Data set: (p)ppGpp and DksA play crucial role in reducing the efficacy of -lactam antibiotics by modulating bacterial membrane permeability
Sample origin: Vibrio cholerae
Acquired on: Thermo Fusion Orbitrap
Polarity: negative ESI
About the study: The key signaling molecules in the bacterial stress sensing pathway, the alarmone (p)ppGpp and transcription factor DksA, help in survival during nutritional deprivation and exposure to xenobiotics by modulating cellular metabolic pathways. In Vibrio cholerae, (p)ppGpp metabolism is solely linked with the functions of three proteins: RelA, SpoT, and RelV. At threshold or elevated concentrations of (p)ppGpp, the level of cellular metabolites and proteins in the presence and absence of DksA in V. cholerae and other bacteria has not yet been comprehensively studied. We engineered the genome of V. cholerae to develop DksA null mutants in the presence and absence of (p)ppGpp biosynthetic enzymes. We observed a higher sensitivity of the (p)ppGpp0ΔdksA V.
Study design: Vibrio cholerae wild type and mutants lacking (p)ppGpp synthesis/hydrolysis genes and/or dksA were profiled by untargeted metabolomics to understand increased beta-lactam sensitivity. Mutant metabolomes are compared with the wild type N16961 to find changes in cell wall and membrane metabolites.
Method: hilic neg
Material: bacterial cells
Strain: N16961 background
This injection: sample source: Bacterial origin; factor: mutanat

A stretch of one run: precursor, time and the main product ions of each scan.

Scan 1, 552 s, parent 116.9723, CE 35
50.646 <0.37>
56.522 <0.36>
59.013 <1.00>
62.577 <0.33>
70.371 <0.34>
72.296 <0.30>
73.029 <0.40>
82.313 <0.34>
95.514 <0.31>
99.925 <0.32>
100.653 <0.33>

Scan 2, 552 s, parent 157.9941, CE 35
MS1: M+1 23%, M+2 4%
51.451 <0.02>
57.449 <0.02>
59.014 <1.00>
60.017 <0.29>
74.779 <0.02>
133.836 <0.02>

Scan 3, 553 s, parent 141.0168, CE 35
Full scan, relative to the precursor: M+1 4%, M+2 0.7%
59.014 <1.00>

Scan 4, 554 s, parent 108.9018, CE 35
52.613 <0.86>
65.986 <0.95>
68.058 <0.88>
88.648 <1.00>
96.763 <0.88>
100.983 <0.82>

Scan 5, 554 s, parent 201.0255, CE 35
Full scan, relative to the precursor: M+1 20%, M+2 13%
51.061 <0.10>
54.982 <0.11>
59.013 <1.00>
65.984 <0.10>
75.892 <0.10>
195.156 <0.12>

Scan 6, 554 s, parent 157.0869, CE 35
59.014 <1.00>

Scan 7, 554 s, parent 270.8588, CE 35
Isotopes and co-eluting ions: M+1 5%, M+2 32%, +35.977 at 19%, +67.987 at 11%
50.898 <0.84>
59.013 <0.88>
76.067 <0.72>
78.033 <0.80>
86.877 <0.75>
87.096 <0.78>
150.000 <1.00>
184.835 <0.74>
253.833 <0.77>

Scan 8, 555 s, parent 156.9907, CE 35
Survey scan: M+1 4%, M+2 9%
59.014 <1.00>

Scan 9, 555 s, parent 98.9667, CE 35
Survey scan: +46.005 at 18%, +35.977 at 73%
50.686 <0.17>
53.341 <0.15>
55.071 <0.16>
59.013 <0.55>
60.993 <1.00>
65.431 <0.15>
78.148 <0.17>
82.815 <0.17>
85.543 <0.18>

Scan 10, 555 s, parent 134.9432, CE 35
59.013 <1.00>
99.925 <0.56>

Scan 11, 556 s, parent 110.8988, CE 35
53.177 <0.83>
63.391 <0.85>
69.125 <0.87>
70.288 <0.83>
78.680 <0.92>
78.701 <0.91>
79.859 <0.83>
99.091 <1.00>

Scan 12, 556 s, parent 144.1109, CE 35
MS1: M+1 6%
61.988 <1.00>
68.992 <0.41>
76.095 <0.42>
144.110 <0.64>

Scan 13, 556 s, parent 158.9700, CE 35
57.904 <0.02>
59.014 <1.00>
60.017 <0.03>
60.993 <0.02>
61.018 <0.05>

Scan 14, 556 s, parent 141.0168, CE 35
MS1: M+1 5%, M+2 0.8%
59.014 <1.00>
78.918 <0.01>

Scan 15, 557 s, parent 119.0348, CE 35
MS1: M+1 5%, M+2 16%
59.014 <1.00>

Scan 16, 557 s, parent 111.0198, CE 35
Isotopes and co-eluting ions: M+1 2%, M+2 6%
55.767 <0.70>
57.785 <0.63>
76.031 <0.66>
77.655 <0.64>
83.771 <0.65>
89.746 <0.65>
97.831 <0.68>
103.136 <0.72>
111.019 <1.00>

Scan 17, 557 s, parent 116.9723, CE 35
59.013 <1.00>
73.029 <0.47>
76.038 <0.39>
108.879 <0.32>

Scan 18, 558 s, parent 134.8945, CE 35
59.013 <0.58>
74.884 <0.22>
112.066 <0.28>
134.894 <1.00>

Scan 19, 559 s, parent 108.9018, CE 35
58.660 <0.94>
59.239 <0.89>
78.625 <0.75>
89.574 <1.00>
97.162 <0.88>
105.021 <0.87>

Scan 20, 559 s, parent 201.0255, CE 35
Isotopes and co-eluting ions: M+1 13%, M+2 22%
59.014 <1.00>
72.065 <0.09>
89.980 <0.11>
189.828 <0.11>

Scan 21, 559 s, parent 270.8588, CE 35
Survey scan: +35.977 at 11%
52.814 <0.98>
54.671 <0.82>
89.413 <0.83>
91.503 <0.78>
96.168 <0.81>
109.798 <0.77>
110.585 <0.90>
238.074 <1.00>
254.102 <0.89>

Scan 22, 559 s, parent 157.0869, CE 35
59.014 <1.00>

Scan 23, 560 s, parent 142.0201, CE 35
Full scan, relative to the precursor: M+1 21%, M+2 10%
56.043 <0.06>
59.014 <1.00>
60.017 <0.20>
70.890 <0.06>
74.936 <0.06>
91.939 <0.05>

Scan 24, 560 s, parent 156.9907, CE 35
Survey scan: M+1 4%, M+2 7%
59.014 <1.00>

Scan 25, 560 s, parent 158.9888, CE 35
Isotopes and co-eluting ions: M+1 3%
59.014 <1.00>
60.017 <0.04>
60.993 <0.02>
61.018 <0.05>
91.973 <0.01>

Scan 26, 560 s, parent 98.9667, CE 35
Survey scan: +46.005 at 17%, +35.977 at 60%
51.130 <0.30>
59.013 <1.00>
60.993 <0.99>
72.779 <0.32>
80.777 <0.34>
84.665 <0.29>
92.671 <0.34>
93.913 <0.30>

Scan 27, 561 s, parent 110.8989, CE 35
53.235 <0.99>
53.586 <0.86>
63.135 <0.92>
66.059 <1.00>
72.424 <0.97>
102.617 <0.94>

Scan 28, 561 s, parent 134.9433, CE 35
54.036 <0.44>
54.954 <0.51>
56.079 <0.48>
59.013 <1.00>
99.926 <0.63>
118.029 <0.55>
120.059 <0.46>

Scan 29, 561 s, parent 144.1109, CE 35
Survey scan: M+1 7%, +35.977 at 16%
50.947 <0.40>
61.988 <1.00>
69.059 <0.38>
96.018 <0.37>

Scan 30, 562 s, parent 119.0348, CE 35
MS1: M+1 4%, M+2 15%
59.014 <1.00>

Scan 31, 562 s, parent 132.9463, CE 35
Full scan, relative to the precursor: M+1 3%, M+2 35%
57.948 <0.17>
59.014 <1.00>
71.013 <0.43>
115.003 <0.49>

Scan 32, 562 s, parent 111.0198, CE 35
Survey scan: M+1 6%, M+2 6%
54.707 <0.57>
61.783 <0.52>
77.070 <0.42>
84.611 <0.47>
111.020 <1.00>

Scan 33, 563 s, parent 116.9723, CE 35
52.078 <0.41>
59.013 <1.00>
72.938 <0.45>
75.008 <0.46>

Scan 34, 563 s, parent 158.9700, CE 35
50.992 <0.01>
59.013 <1.00>
60.017 <0.03>
60.993 <0.03>
61.018 <0.04>
79.957 <0.01>
119.085 <0.01>

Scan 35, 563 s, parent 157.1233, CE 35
59.014 <1.00>

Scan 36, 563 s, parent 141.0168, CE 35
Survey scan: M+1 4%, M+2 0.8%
59.013 <1.00>

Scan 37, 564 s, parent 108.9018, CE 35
73.285 <0.91>
74.406 <0.92>
83.954 <1.00>
100.281 <0.99>

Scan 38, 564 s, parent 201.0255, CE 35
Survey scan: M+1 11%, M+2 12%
56.384 <0.13>
59.014 <1.00>
84.648 <0.13>
89.112 <0.14>
100.152 <0.13>
163.136 <0.13>
173.541 <0.27>
173.557 <0.22>
175.765 <0.17>
191.748 <0.14>

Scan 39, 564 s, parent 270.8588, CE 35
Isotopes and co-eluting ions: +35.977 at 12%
54.033 <0.50>
58.053 <0.60>
59.013 <1.00>
77.065 <0.51>
195.247 <0.53>

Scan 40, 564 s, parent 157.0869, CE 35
59.014 <1.00>

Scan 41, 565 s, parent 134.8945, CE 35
59.013 <1.00>
77.034 <0.46>
107.036 <0.54>
134.894 <0.97>

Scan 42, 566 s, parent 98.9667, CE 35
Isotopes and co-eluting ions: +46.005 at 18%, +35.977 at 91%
56.901 <0.31>
57.089 <0.29>
59.013 <0.73>
60.993 <1.00>

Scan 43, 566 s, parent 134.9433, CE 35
59.013 <1.00>
90.077 <0.40>
108.038 <0.39>

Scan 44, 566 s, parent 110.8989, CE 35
54.433 <0.84>
101.523 <0.98>
107.299 <1.00>

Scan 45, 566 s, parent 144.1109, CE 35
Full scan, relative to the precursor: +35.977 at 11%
60.017 <0.52>
61.988 <1.00>
74.476 <0.36>
81.249 <0.33>
89.818 <0.38>
110.966 <0.43>

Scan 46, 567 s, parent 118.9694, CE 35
59.014 <1.00>

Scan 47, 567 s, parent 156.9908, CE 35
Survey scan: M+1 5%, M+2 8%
59.014 <1.00>

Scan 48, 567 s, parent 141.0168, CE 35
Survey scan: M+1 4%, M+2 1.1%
59.014 <1.00>

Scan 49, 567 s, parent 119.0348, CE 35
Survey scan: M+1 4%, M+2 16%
59.014 <1.00>

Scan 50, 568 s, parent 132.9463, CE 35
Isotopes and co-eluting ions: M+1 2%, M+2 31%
59.014 <1.00>
71.013 <0.53>
90.072 <0.15>
115.003 <0.38>

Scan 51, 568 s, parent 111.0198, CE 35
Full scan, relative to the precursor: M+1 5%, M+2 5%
51.159 <0.56>
53.588 <0.60>
54.272 <0.65>
55.100 <0.50>
57.118 <0.51>
59.300 <0.50>
60.511 <0.46>
71.189 <0.61>
81.217 <0.60>
111.019 <1.00>

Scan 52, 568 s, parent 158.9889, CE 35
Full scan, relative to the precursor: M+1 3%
57.080 <0.02>
59.014 <1.00>
60.017 <0.04>
61.018 <0.07>
82.974 <0.01>

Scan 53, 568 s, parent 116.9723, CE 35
59.013 <1.00>
61.014 <0.43>
73.029 <0.59>
79.995 <0.41>
95.954 <0.44>
99.925 <0.64>
100.043 <0.47>

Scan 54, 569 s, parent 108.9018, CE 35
51.037 <0.79>
52.866 <0.92>
57.486 <1.00>
59.344 <0.98>
60.104 <0.92>
64.127 <0.79>
68.009 <0.85>
69.740 <0.82>
79.266 <0.89>
86.725 <0.85>
92.343 <0.83>
105.615 <0.79>

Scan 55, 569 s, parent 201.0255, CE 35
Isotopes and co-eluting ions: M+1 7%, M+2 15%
59.014 <1.00>
128.986 <0.13>
147.088 <0.14>
169.996 <0.16>
193.976 <0.11>

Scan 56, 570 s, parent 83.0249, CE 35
52.926 <0.77>
55.911 <0.70>
66.054 <0.78>
83.025 <1.00>

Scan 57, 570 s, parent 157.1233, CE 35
59.014 <1.00>

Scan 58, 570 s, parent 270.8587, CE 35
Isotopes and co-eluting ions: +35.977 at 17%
59.013 <1.00>
63.090 <0.65>
79.043 <0.55>
79.985 <0.54>
213.869 <0.57>
241.748 <0.58>
266.045 <0.65>

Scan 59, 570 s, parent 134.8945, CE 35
50.530 <0.26>
59.013 <0.36>
60.327 <0.25>
65.578 <0.24>
65.819 <0.27>
79.162 <0.27>
79.850 <0.29>
84.624 <0.26>
90.132 <0.25>
104.746 <0.31>
129.237 <0.24>
134.894 <1.00>

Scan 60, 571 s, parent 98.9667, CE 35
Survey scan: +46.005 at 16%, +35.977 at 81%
50.192 <0.25>
57.406 <0.26>
59.013 <0.79>
60.993 <1.00>
61.493 <0.26>
65.537 <0.24>
77.104 <0.30>
88.401 <0.27>

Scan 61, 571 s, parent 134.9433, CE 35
53.228 <0.49>
57.469 <0.39>
59.013 <1.00>
66.510 <0.43>

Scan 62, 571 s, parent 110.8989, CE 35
59.368 <0.92>
63.282 <0.83>
89.151 <0.86>
90.044 <0.96>
94.144 <0.83>
94.279 <1.00>
97.300 <0.79>
108.268 <0.83>

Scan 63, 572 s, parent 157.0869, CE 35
59.014 <1.00>
